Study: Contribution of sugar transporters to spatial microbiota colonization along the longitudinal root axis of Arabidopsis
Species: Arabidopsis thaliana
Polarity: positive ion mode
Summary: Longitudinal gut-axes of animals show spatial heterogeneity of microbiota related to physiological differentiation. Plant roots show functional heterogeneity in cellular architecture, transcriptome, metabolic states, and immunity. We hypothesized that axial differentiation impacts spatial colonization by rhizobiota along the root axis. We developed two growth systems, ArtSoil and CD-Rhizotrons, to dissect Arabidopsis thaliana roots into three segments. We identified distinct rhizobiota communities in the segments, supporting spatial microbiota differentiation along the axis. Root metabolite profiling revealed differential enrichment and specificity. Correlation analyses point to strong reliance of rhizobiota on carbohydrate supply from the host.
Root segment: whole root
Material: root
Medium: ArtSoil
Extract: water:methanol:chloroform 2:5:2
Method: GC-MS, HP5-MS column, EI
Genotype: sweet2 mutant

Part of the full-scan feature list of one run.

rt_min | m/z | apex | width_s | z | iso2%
17.06 | 223.2 | 5.1e3 | 2 | - | -
17.06 | 283.2 | 4.9e3 | 2 | 1 | -
17.06 | 269.2 | 4.9e3 | 2 | - | -
17.06 | 68.1 | 4.6e3 | 2 | - | -
17.06 | 339.2 | 4.0e3 | 2 | - | -
17.06 | 113.0 | 3.5e3 | 5 | - | -
17.06 | 210.2 | 3.4e3 | 2 | - | -
17.06 | 189.0 | 3.0e3 | 2 | - | -
17.06 | 168.1 | 2.6e3 | 2 | - | -
17.06 | 167.1 | 2.5e3 | 2 | - | -
17.06 | 90.0 | 2.3e3 | 2 | - | -
17.06 | 237.2 | 2.0e3 | 2 | - | -
17.06 | 88.0 | 2.0e3 | 2 | - | -
17.06 | 177.0 | 1.9e3 | 2 | - | -
17.06 | 286.1 | 1.8e3 | 2 | - | -
17.08 | 291.1 | 2.3e3 | 3 | - | -
17.09 | 205.1 | 3.2e3 | 4 | - | -
17.09 | 153.0 | 2.6e3 | 3 | - | -
17.09 | 333.1 | 2.3e3 | 3 | 1 | -
17.09 | 332.1 | 2.2e3 | 3 | - | -
17.09 | 255.1 | 1.2e4 | 2 | 1 | -
17.09 | 398.1 | 1.1e4 | 2 | 1 | 16
17.09 | 204.1 | 9.0e3 | 3 | - | -
17.09 | 318.1 | 9.0e3 | 2 | 1 | 14
17.09 | 305.1 | 6.6e3 | 2 | - | -
17.09 | 370.1 | 5.8e3 | 2 | - | -
17.09 | 225.0 | 5.8e3 | 2 | - | -
17.09 | 433.2 | 4.5e3 | 2 | 1 | 22
17.09 | 169.0 | 4.3e3 | 2 | - | -
17.09 | 181.0 | 4.3e3 | 2 | - | -
17.09 | 497.2 | 4.2e3 | 2 | 1 | 30
17.09 | 142.0 | 3.7e3 | 3 | - | -
17.09 | 306.1 | 3.5e3 | 2 | - | -
17.09 | 389.1 | 3.3e3 | 2 | 1 | -
17.09 | 190.0 | 2.8e3 | 2 | - | -
17.09 | 231.1 | 2.6e3 | 3 | - | -
17.09 | 226.0 | 2.3e3 | 3 | - | -
17.09 | 280.0 | 2.1e3 | 2 | - | -
17.10 | 422.1 | 1.2e4 | 2 | 1 | 22
17.10 | 217.1 | 1.2e4 | 3 | - | -
